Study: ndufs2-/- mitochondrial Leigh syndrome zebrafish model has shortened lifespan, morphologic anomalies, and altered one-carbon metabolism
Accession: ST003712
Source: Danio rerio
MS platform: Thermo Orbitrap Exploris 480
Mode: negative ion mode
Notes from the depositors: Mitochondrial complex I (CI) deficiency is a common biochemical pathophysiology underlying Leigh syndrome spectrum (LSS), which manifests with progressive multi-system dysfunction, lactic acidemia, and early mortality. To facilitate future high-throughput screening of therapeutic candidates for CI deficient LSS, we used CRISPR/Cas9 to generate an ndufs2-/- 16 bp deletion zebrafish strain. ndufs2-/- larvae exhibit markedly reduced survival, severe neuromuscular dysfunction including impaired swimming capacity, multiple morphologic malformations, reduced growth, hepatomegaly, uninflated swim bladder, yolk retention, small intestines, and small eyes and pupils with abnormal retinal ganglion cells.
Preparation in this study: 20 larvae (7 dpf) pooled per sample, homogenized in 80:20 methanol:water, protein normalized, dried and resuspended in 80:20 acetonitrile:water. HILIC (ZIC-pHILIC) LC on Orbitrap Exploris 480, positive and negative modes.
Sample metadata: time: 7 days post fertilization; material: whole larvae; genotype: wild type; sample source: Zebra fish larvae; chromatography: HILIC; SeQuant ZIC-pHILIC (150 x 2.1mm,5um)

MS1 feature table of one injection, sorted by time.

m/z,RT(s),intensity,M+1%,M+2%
203.057,297,1.6e5,-,-
403.221,297,1.4e5,-,-
126.056,297,1.4e5,-,-
515.285,297,1.4e5,-,-
394.100,298,1.1e6,19,-
288.157,298,4.5e5,-,-
302.173,298,4.1e5,24,-
417.200,298,2.7e5,-,-
299.038,298,1.8e5,-,-
287.084,298,1.6e5,-,-
365.097,298,1.5e5,-,-
476.103,298,1.5e5,-,-
539.752,298,1.3e5,-,-
237.077,299,7.6e5,-,-
495.148,299,3.4e5,-,-
410.074,299,3.2e5,25,-
285.087,299,2.5e5,-,-
321.057,299,1.8e5,-,-
217.022,299,1.6e5,-,-
334.057,299,1.4e5,-,-
255.197,299,1.2e5,-,-
194.987,299,1.2e5,-,-
159.030,301,1.5e6,7,-
299.075,301,9.7e5,11,-
318.083,301,6.7e5,15,-
98.025,301,3.8e5,-,-
387.079,301,3.6e5,-,-
901.468,301,3.0e5,-,-
220.009,301,2.6e5,-,-
617.802,301,1.4e5,-,-
307.074,301,1.4e5,-,-
219.052,301,1.3e5,-,-
201.125,302,2.1e6,12,-
321.020,302,1.3e5,-,-
122.025,304,2.9e5,-,-
158.046,305,1.3e6,7,-
292.070,305,1.3e6,13,-
191.083,305,4.6e5,-,-
252.088,305,4.3e5,-,-
673.412,305,1.5e5,46,-
